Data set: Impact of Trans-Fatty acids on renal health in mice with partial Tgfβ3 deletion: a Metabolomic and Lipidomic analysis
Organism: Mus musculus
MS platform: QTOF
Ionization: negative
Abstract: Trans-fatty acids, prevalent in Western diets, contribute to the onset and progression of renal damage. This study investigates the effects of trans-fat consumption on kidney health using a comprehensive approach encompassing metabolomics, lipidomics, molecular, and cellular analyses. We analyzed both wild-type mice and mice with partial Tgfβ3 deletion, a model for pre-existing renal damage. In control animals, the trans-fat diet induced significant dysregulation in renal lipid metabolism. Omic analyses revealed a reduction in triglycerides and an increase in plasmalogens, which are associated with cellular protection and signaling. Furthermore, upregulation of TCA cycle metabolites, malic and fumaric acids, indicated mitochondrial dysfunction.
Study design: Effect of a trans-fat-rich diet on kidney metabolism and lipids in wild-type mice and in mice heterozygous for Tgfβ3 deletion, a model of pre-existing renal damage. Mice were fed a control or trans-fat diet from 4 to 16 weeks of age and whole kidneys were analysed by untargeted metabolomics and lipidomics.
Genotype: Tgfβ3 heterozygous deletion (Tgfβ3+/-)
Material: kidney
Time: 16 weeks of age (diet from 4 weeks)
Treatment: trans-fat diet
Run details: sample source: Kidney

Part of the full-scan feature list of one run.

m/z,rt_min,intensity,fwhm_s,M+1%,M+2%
336.860,0.61,1.3e4,5,-,-
304.910,0.61,8.3e3,4,-,-
320.887,0.61,4.2e3,5,-,-
102.949,0.63,5.4e4,5,4,-
146.939,0.63,5.2e4,6,5,-
190.929,0.63,3.2e4,6,6,8
58.959,0.63,1.7e4,5,-,-
158.979,0.63,1.6e4,5,19,-
307.856,0.63,1.6e4,4,13,6
217.861,0.63,1.2e4,5,-,-
114.989,0.63,1.1e4,6,-,-
352.855,0.63,9.5e3,5,-,-
173.871,0.63,9.3e3,5,-,-
101.950,0.63,8.5e3,4,-,-
129.881,0.63,7.1e3,4,-,-
218.869,0.63,6.4e3,4,-,-
606.039,0.63,5.7e3,6,54,-
174.878,0.63,4.7e3,4,-,-
453.787,0.63,4.1e3,4,-,-
532.021,0.65,1.1e4,6,45,26
145.934,0.65,9.3e3,6,-,-
189.932,0.65,4.1e3,5,-,-
235.926,0.66,1.0e4,6,-,-
112.986,0.68,1.8e5,4,2,-
145.098,0.68,4.8e3,4,-,-
134.047,0.70,2.2e5,3,-,-
168.028,0.70,7.8e4,4,-,-
266.089,0.70,2.2e4,3,-,-
184.001,0.70,1.9e4,3,-,-
154.062,0.70,1.1e4,4,-,-
154.012,0.70,6.3e3,5,-,-
378.081,0.70,5.0e3,5,-,-
180.066,0.70,4.9e3,5,-,-
146.045,0.71,6.6e4,6,7,-
102.055,0.71,4.4e4,5,5,-
302.065,0.71,2.3e4,4,-,-
396.126,0.71,2.0e4,4,-,-
293.042,0.71,1.4e4,4,-,-
304.063,0.71,7.3e3,4,-,-
88.040,0.71,7.0e3,8,-,-
330.996,0.71,6.9e3,4,-,-
179.055,0.71,5.9e3,7,-,-
309.016,0.71,5.0e3,4,-,-
92.026,0.71,4.1e3,16,-,-
100.040,0.71,4.1e3,4,-,-
124.007,0.73,1.1e6,5,3,4
267.073,0.73,1.7e5,5,11,2
271.003,0.73,7.0e4,5,9,9
135.030,0.73,5.2e4,6,5,-
243.061,0.73,4.1e4,5,-,-
286.977,0.73,2.7e4,5,8,18
181.965,0.73,2.7e4,5,-,-
132.029,0.73,1.9e4,7,-,-
113.024,0.73,1.8e4,5,-,-
340.032,0.73,1.6e4,5,-,-
282.084,0.73,1.3e4,6,14,-
139.983,0.73,1.2e4,5,-,-
92.927,0.73,1.2e4,5,-,-
183.962,0.73,1.1e4,5,-,-
111.019,0.73,1.0e4,6,-,-
110.024,0.73,9.0e3,5,-,-
94.924,0.73,8.6e3,6,-,-
325.032,0.73,8.6e3,5,-,-
414.070,0.73,6.5e3,4,-,-
356.098,0.73,5.8e3,9,25,-
361.044,0.73,5.6e3,4,-,-
106.980,0.73,5.5e3,5,-,-
95.934,0.73,5.3e3,5,-,-
356.006,0.73,5.2e3,6,-,-
71.013,0.73,4.4e3,5,-,-
101.023,0.73,4.3e3,5,-,-
160.842,0.75,1.1e6,5,-,-
162.839,0.75,9.7e5,5,-,-
197.807,0.75,6.6e5,5,-,-
195.810,0.75,5.4e5,5,-,-
199.804,0.75,3.3e5,5,-,-
164.835,0.75,3.1e5,5,-,-
193.034,0.75,7.4e4,6,6,-
360.071,0.75,6.9e4,9,15,4
158.845,0.75,5.1e4,5,-,-
337.044,0.75,5.0e4,7,11,3
214.048,0.75,4.6e4,8,6,-
128.034,0.75,3.5e4,7,6,-
151.025,0.75,3.1e4,5,-,-
166.832,0.75,2.8e4,5,-,-
193.814,0.75,2.8e4,5,-,-
161.841,0.75,2.0e4,5,-,-
163.838,0.75,1.9e4,5,-,-
167.020,0.75,1.4e4,5,-,-
198.807,0.75,1.3e4,4,-,-
196.810,0.75,9.7e3,4,-,-
108.019,0.75,9.6e3,6,-,-
140.011,0.75,9.5e3,8,-,-
332.016,0.75,8.8e3,7,-,-
383.108,0.75,8.0e3,5,-,-
420.034,0.75,7.3e3,6,-,-
133.013,0.75,6.8e3,7,-,-
200.804,0.75,6.4e3,4,-,-
249.020,0.75,5.8e3,4,-,-
59.014,0.75,5.6e3,6,-,-
